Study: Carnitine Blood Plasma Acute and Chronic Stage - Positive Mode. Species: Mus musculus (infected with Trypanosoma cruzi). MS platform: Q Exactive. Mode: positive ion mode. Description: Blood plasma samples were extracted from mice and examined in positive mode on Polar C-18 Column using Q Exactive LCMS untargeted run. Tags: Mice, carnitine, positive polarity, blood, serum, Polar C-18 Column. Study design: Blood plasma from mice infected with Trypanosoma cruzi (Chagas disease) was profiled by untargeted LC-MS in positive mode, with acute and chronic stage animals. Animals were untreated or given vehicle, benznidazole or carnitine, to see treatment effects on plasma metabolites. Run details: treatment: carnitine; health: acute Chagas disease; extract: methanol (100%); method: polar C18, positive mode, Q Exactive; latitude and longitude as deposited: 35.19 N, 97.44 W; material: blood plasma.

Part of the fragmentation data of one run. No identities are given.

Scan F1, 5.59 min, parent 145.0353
60.9873/0.04
62.9297/0.14
71.0500/0.02
78.9976/0.06
97.0080/0.12
99.0444/0.08
103.9559/0.05
104.0087/0.03
120.0238/0.02
121.9664/0.34
122.0194/1.00
127.0392/0.02
140.0298/0.05
145.0352/0.20

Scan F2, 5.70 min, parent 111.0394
57.9356/0.02
78.9993/0.03
88.0047/1.00
97.0099/0.56
100.0112/0.04
106.0150/0.03

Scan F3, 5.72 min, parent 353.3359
55.9350/0.01
57.0341/0.01
57.0706/0.01
81.0704/0.01
85.0289/1.00
95.0856/0.01
153.1584/0.02
285.2058/0.06
353.3354/0.58

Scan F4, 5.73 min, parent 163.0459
80.9307/0.04
80.9457/0.15
84.9601/0.05
98.9413/0.01
98.9561/0.05
105.0338/0.04
107.0492/0.01
107.0859/0.01
116.9665/0.24
121.9570/0.10
122.0190/0.07
128.9508/0.01
138.0342/0.07
139.9822/0.48
140.0299/1.00
163.0459/0.63

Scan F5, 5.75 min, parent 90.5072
70.0658/0.05
72.0814/1.00

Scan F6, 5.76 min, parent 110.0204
69.0455/0.01
72.9377/0.04
74.9982/0.02
77.9993/0.11
82.0657/0.03
87.0045/1.00
90.9484/0.02
96.0097/0.12
98.0142/0.06
99.0140/0.01
110.0201/0.07

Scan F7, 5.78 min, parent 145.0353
60.9872/0.04
62.9297/0.15
71.0497/0.02
78.9976/0.07
97.0080/0.13
99.0037/0.02
99.0446/0.09
100.1125/0.02
103.9559/0.05
104.0085/0.04
120.0236/0.02
121.9663/0.36
122.0194/1.00
127.0387/0.02
140.0298/0.05
145.0352/0.18

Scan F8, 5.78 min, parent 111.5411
57.9354/0.02
70.9584/0.01
78.9993/0.05
79.9972/0.05
88.0047/1.00
89.0023/0.93
91.0061/0.02
97.0099/0.63
98.0076/0.54
98.9617/0.02
100.0112/0.15
106.0148/0.03
107.0128/0.05

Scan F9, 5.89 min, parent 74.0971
56.0502/0.34
57.0342/0.15
57.0706/0.02
70.0657/0.01
74.0970/1.00

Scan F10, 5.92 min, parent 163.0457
67.0548/0.01
79.0547/0.01
80.9307/0.07
80.9456/0.14
84.9601/0.05
93.0700/0.02
98.9562/0.03
105.0339/0.04
107.0490/0.01
107.0857/0.03
116.9665/0.20
121.1012/0.01
121.9570/0.13
122.0192/0.07
122.0713/0.02
128.9513/0.01
138.0343/0.05
139.9822/0.44
140.0298/1.00
158.9616/0.01
163.0460/0.58

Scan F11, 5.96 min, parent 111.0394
57.9355/0.02
78.9993/0.04
88.0047/1.00
97.0099/0.58
100.0110/0.03
106.0150/0.03

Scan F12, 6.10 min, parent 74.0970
56.0502/0.26
57.0342/0.12
57.0706/0.02
74.0970/1.00

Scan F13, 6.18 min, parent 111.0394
78.9994/0.04
88.0047/1.00
97.0099/0.49
100.0110/0.03
106.0151/0.02

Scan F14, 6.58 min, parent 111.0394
57.9355/0.02
78.9993/0.04
88.0047/1.00
97.0099/0.59
98.9616/0.02
100.0109/0.04
106.0152/0.04

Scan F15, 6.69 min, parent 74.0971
56.0502/0.24
57.0342/0.09
57.0705/0.02
70.0656/0.01
70.9144/0.01
74.0970/1.00

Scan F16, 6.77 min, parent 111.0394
78.9993/0.05
88.0047/1.00
97.0099/0.55
100.0111/0.05
106.0151/0.03

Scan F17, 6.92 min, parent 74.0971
56.0502/0.21
57.0343/0.08
57.0706/0.01
70.0335/0.02
74.0970/1.00

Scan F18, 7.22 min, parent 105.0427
54.9459/0.14
58.9816/0.17
60.0815/0.16
63.8969/0.17
79.0547/0.22
95.0495/0.27
98.9205/0.15
105.0449/1.00

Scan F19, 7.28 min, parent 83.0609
54.5230/0.05
55.7901/0.06
69.7000/0.14
69.7040/0.43
74.0528/0.06
83.0610/1.00

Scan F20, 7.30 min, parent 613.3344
104.1075/0.02
219.1746/0.12
253.2087/0.03
572.2751/0.03
613.3347/1.00

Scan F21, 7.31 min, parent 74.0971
56.0502/0.18
57.0343/0.08
57.0706/0.02
74.0970/1.00

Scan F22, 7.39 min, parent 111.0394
78.9995/0.04
88.0047/1.00
97.0099/0.57
100.0112/0.04
106.0150/0.03

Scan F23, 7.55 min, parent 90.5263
65.0393/0.09
72.0814/1.00
73.7035/0.05

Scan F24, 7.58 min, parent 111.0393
78.9992/0.04
88.0047/1.00
97.0099/0.55
98.9614/0.01
100.0111/0.05
106.0153/0.03

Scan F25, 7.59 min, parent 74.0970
56.0502/0.16
57.0342/0.07
57.0455/0.01
57.0705/0.01
74.0970/1.00

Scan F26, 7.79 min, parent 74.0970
56.0502/0.18
57.0342/0.07
57.0705/0.01
70.6239/0.01
74.0970/1.00

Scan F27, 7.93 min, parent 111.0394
57.9356/0.03
78.9993/0.04
88.0047/1.00
97.0099/0.58
98.9617/0.02
100.0113/0.05
106.0152/0.04

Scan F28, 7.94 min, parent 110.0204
69.0453/0.05
71.9408/0.02
72.9377/0.05
74.9981/0.01
77.9992/0.13
82.0656/0.02
87.0045/1.00
90.9482/0.03
93.0451/0.03
96.0097/0.11
98.0138/0.07
99.0136/0.04
110.0204/0.10

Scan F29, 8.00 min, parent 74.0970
56.0502/0.15
57.0342/0.08
57.0706/0.02
74.0969/1.00

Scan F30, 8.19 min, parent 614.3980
55.9351/0.37
56.0576/0.02
69.9444/0.18
71.9299/0.02
72.9377/0.15
73.9455/0.02
86.0969/0.03
90.9480/0.09
91.0803/0.02
104.1072/0.04
113.9638/0.03
113.9768/0.08
115.1344/0.02
127.9917/0.02
128.9628/0.02
129.9714/0.03
131.9863/0.04
151.9760/0.05
165.9702/0.07
183.9818/0.03
227.0524/0.12
275.0726/0.14
277.0879/0.04
278.0950/0.03
295.0966/0.04
318.1142/0.03
332.1418/0.10
334.1586/1.00
335.1676/0.04
373.1643/0.02
375.1844/0.27
390.1808/0.02
